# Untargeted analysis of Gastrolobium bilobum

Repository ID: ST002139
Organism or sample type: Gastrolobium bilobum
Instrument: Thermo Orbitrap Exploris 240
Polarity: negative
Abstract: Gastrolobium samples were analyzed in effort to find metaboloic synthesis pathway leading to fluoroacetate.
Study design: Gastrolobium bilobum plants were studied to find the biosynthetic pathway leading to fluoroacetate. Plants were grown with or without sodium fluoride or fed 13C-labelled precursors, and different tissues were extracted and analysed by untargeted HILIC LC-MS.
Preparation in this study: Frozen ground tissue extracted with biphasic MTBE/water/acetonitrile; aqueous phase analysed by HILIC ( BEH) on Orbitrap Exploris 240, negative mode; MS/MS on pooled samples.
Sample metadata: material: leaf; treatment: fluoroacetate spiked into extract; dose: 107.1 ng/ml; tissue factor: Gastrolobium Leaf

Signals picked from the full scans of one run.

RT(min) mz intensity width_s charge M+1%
0.52 366.8571 9.8e4 2 - -
0.52 155.8656 5.3e4 2 - -
0.52 198.8508 5.0e4 1 - -
0.52 258.8189 4.9e4 1 - -
0.52 275.9060 7.2e4 6 - -
0.52 199.8869 5.4e4 4 - -
0.52 229.9010 1.1e5 5 - -
0.52 394.1719 1.0e5 4 - -
0.52 192.8406 4.6e4 1 - -
0.53 434.2023 3.1e5 2 1 23
0.53 420.1513 2.5e5 3 - -
0.53 203.0496 1.6e5 2 - -
0.53 168.0415 9.2e4 2 - -
0.53 116.0353 8.7e4 2 - -
0.53 231.0371 8.3e4 2 - -
0.53 185.8656 8.0e4 3 - -
0.53 141.8682 6.8e4 1 - -
0.53 487.1821 4.7e4 2 - -
0.53 417.2131 1.9e5 2 1 20
0.53 197.8898 1.3e5 10 - -
0.53 294.0468 1.0e5 2 - -
0.53 403.1613 8.8e4 2 - -
0.53 266.0451 5.3e4 1 - -
0.53 191.8551 1.3e5 3 - -
0.53 98.9392 7.9e4 14 - -
0.53 289.0719 4.7e4 2 - -
0.54 504.1724 1.4e5 2 - -
0.54 231.0809 1.3e5 2 - -
0.54 136.8629 5.9e4 10 - -
0.54 401.1091 4.6e4 2 - -
0.54 385.1141 5.4e5 2 1 20
0.54 157.0506 1.4e5 2 - -
0.54 175.9812 8.2e4 4 - -
0.54 102.9488 9.0e4 6 - -
0.54 421.0909 8.0e4 2 - -
0.54 423.0898 4.5e4 2 - -
0.55 155.8741 5.7e4 7 - -
0.55 469.0959 5.1e4 2 - -
0.55 499.1069 5.1e4 1 - -
0.55 134.8652 1.4e5 11 - -
0.55 119.9470 7.0e4 12 - -
0.55 346.1143 8.5e4 3 - -
0.55 418.0992 5.1e5 2 1 19
0.55 146.9386 3.9e5 1 - -
0.55 300.1089 1.5e5 2 1 20
0.55 363.1046 9.3e4 2 - -
0.55 391.0802 6.5e4 3 - -
0.55 382.1355 5.9e4 3 - -
0.56 355.1036 3.6e5 3 1 19
0.56 214.1086 8.2e4 5 - -
0.57 161.0456 1.1e5 6 - -
0.57 50.0224 6.4e4 1 - -
0.57 168.9894 6.3e4 14 - -
0.57 472.1460 5.0e4 4 - -
0.57 200.9497 8.8e4 2 - -
0.57 409.1507 5.5e4 4 - -
0.58 229.9523 8.6e4 2 - -
0.58 50.0224 6.9e4 2 - -
0.58 514.3249 4.6e4 3 - -
0.58 485.1117 6.5e4 2 - -
0.58 423.1608 2.2e5 3 1 20
0.58 447.0930 1.0e5 3 - -
0.58 515.1538 5.6e4 2 - -
0.58 202.9648 4.9e4 1 - -
0.58 444.1700 4.6e4 3 - -
0.58 499.1798 4.7e5 3 1 23
0.58 452.2032 6.5e4 2 - -
0.59 396.1512 2.2e5 3 - -
0.59 549.1766 7.0e4 2 - -
0.59 354.1043 6.6e4 3 - -
0.59 379.1974 5.7e4 2 - -
0.59 379.1612 1.4e5 3 - -
0.59 422.1669 1.6e5 3 - -
0.59 357.0981 1.3e5 3 - -
0.59 139.0037 5.5e4 2 - -
0.60 146.9386 4.2e5 1 - -
0.60 185.0819 1.7e5 4 - -
0.60 189.9316 7.6e4 5 - -
0.60 182.9935 6.5e4 2 - -
0.60 185.9626 6.2e4 2 - -
0.60 397.1548 5.2e4 2 - -
0.60 245.9838 4.7e4 1 - -
0.60 132.8679 1.7e5 12 - -
0.60 233.9366 1.1e5 9 - -
0.60 173.0455 9.3e4 3 - -
0.60 167.8367 8.0e4 6 - -
0.60 201.9576 7.6e4 2 - -
0.60 233.9295 1.7e5 20 - -
0.60 247.9630 1.5e5 1 - -
0.60 389.1353 1.2e5 5 1 34
0.60 249.9423 6.9e4 6 - -
0.60 173.9626 1.3e5 2 - -
0.60 68.9957 1.2e5 16 - -
0.60 163.0401 8.9e4 2 - -
0.60 157.9676 8.5e4 1 - -
0.60 190.9653 7.1e4 2 - -
0.60 171.0300 4.8e4 3 - -
0.61 116.9285 2.2e5 39 - -
0.61 171.9469 9.1e4 6 - -
0.61 217.1081 4.7e4 3 - -
0.61 128.9596 1.7e5 29 - -
0.61 171.8315 6.5e4 4 - -
0.61 188.9497 5.2e4 2 - -
0.61 102.9319 4.7e4 10 - -
0.61 169.8340 9.6e4 7 - -
0.61 379.1150 4.4e4 3 - -
0.61 229.9372 3.1e5 27 - -
0.61 160.8420 2.2e5 10 - -
0.61 335.8911 6.6e4 4 - -
0.61 227.0551 5.6e4 6 - -
0.61 172.8679 5.0e4 5 - -
0.62 162.8391 2.1e5 10 - -
0.62 440.1312 1.0e5 3 - -
0.62 165.0226 8.0e4 18 - -
0.62 447.1341 5.6e4 6 - -
0.62 207.0510 4.5e4 2 - -
0.62 227.0591 5.6e4 2 - -
0.62 170.8709 5.5e4 8 - -
0.62 375.1662 1.2e5 3 - -
0.62 392.1564 8.7e4 3 - -
0.62 191.0562 4.7e4 13 - -
0.62 236.9529 4.8e4 14 - -
0.63 129.9758 1.4e5 23 - -
0.63 387.1298 1.0e5 2 - -
0.63 164.8361 9.1e4 6 - -
0.63 188.9332 9.1e4 20 - -
0.63 344.9791 7.3e4 22 - -
0.63 248.9604 5.2e4 2 - -
0.63 175.9418 4.7e4 4 - -
0.63 146.9386 4.4e5 3 - -
0.63 371.0983 4.5e4 3 - -
0.63 404.1198 9.9e4 2 - -
0.63 377.1354 6.1e4 2 - -
0.63 170.0459 5.7e4 2 - -
0.63 342.8775 5.7e4 5 - -
0.63 301.1124 1.2e5 3 - -
0.63 362.8755 4.9e4 16 - -
0.64 339.8384 8.3e4 16 - -
0.64 349.8672 7.0e4 14 - -
0.64 368.1199 5.7e4 5 - -
0.64 438.1620 5.6e4 3 - -
0.64 336.0856 1.6e5 3 - -
0.64 388.0886 1.4e5 2 - -
0.64 231.0809 1.0e5 3 - -
0.64 502.1989 7.3e4 4 - -
0.64 365.0549 6.2e4 3 - -
0.64 346.1144 4.5e5 2 1 19
0.64 180.8996 1.5e5 20 - -
0.64 171.0663 1.3e5 6 - -
0.64 142.9290 7.9e4 27 - -
0.64 326.9034 7.5e4 6 - -
0.64 414.1020 6.6e4 3 - -
0.64 356.0213 4.7e4 3 - -
0.65 363.1048 2.0e5 3 1 18
0.65 293.1762 5.2e4 4 - -
0.65 236.8305 4.7e4 10 - -
0.65 338.0828 5.5e4 3 - -
0.65 102.9568 5.4e4 6 - -
0.65 75.0087 7.9e4 25 - -
0.65 215.0561 1.6e5 2 - -
0.65 425.1763 1.2e5 7 - -
0.66 423.1793 3.2e5 8 - -
0.66 102.0196 9.3e4 2 - -
0.66 99.9257 6.6e4 1 - -
0.66 531.1172 4.7e4 4 - -
0.66 501.1957 2.6e5 4 - -
0.66 507.1145 1.2e5 4 - -
0.66 137.0357 5.5e4 5 - -
0.66 97.0295 5.0e4 3 - -
0.66 191.9321 4.5e4 6 - -
0.67 291.0334 3.5e5 4 - -
0.67 273.0229 8.7e4 2 - -
0.67 215.0143 7.6e4 4 - -
0.67 159.0299 3.2e5 2 - -
0.67 222.0256 1.1e5 2 - -
0.67 341.0302 6.7e4 4 - -
0.67 53.0119 5.2e4 1 - -
0.67 177.0404 1.6e5 3 - -
0.67 424.1827 8.1e4 5 - -
0.68 132.0302 9.6e4 2 - -
0.68 223.0460 1.5e5 4 - -
0.68 227.0606 4.8e4 1 - -
0.68 240.0361 5.2e5 4 - -
0.68 332.0601 5.6e4 5 - -
0.69 213.0171 1.7e5 4 - -
0.69 295.1149 5.7e4 2 - -
0.69 177.9031 5.2e4 8 - -
0.69 232.1190 4.8e4 2 - -
0.69 325.0929 6.5e4 3 - -
0.69 223.9086 4.8e4 10 - -
0.69 203.9368 5.0e4 10 - -
0.69 241.0397 4.6e4 4 - -
0.69 200.0200 6.3e4 9 - -
0.70 281.0626 1.8e5 4 - -
0.70 337.1143 6.5e4 2 - -
0.70 480.2452 5.6e4 2 - -
0.70 364.1249 5.2e4 4 - -
0.70 206.0670 1.8e5 2 1 12
0.70 375.0907 1.8e5 4 - -
0.70 223.0571 9.9e4 2 - -
